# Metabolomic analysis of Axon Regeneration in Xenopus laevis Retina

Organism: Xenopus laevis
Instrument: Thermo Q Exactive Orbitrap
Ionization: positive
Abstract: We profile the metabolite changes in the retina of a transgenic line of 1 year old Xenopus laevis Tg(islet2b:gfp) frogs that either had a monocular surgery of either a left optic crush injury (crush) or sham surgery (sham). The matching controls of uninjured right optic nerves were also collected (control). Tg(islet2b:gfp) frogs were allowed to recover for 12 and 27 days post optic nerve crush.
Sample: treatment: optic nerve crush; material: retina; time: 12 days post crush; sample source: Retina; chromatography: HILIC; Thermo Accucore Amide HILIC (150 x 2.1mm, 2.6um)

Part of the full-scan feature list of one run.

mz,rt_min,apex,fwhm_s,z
499.2220,1.51,4.2e5,5,-
140.0681,1.51,3.9e5,13,-
659.3522,1.51,3.9e5,9,-
231.1271,1.51,3.9e5,12,-
347.1824,1.51,3.8e5,7,-
199.1010,1.51,3.8e5,6,-
449.3480,1.51,3.7e5,4,-
439.2218,1.51,3.7e5,4,-
396.3315,1.51,3.7e5,5,-
494.3164,1.51,3.5e5,9,-
159.1128,1.51,3.5e5,5,-
541.2616,1.51,3.5e5,4,-
465.2607,1.51,3.4e5,8,-
401.2871,1.51,3.4e5,5,-
322.2950,1.51,3.4e5,6,-
633.2968,1.51,3.3e5,9,-
700.4193,1.51,3.2e5,4,-
538.3429,1.51,3.2e5,4,-
385.2917,1.51,3.1e5,14,-
554.3163,1.51,3.1e5,12,-
677.3228,1.51,3.0e5,5,-
445.3126,1.51,3.0e5,8,-
503.3334,1.51,2.9e5,7,-
642.3686,1.51,2.9e5,12,-
280.1907,1.51,2.9e5,4,-
389.2505,1.51,2.9e5,4,-
477.3429,1.51,2.8e5,10,-
352.3053,1.51,2.6e5,10,-
676.3291,1.51,2.5e5,9,-
484.2513,1.51,2.5e5,7,-
200.2372,1.51,2.4e5,6,-
340.2576,1.51,2.3e5,10,-
425.2864,1.51,2.3e5,13,-
458.1443,1.51,2.3e5,12,-
483.4080,1.51,2.3e5,9,-
301.2160,1.51,2.2e5,3,-
362.3048,1.51,2.2e5,6,-
354.2845,1.51,2.1e5,4,-
591.3855,1.51,2.1e5,12,-
434.3119,1.51,2.1e5,4,-
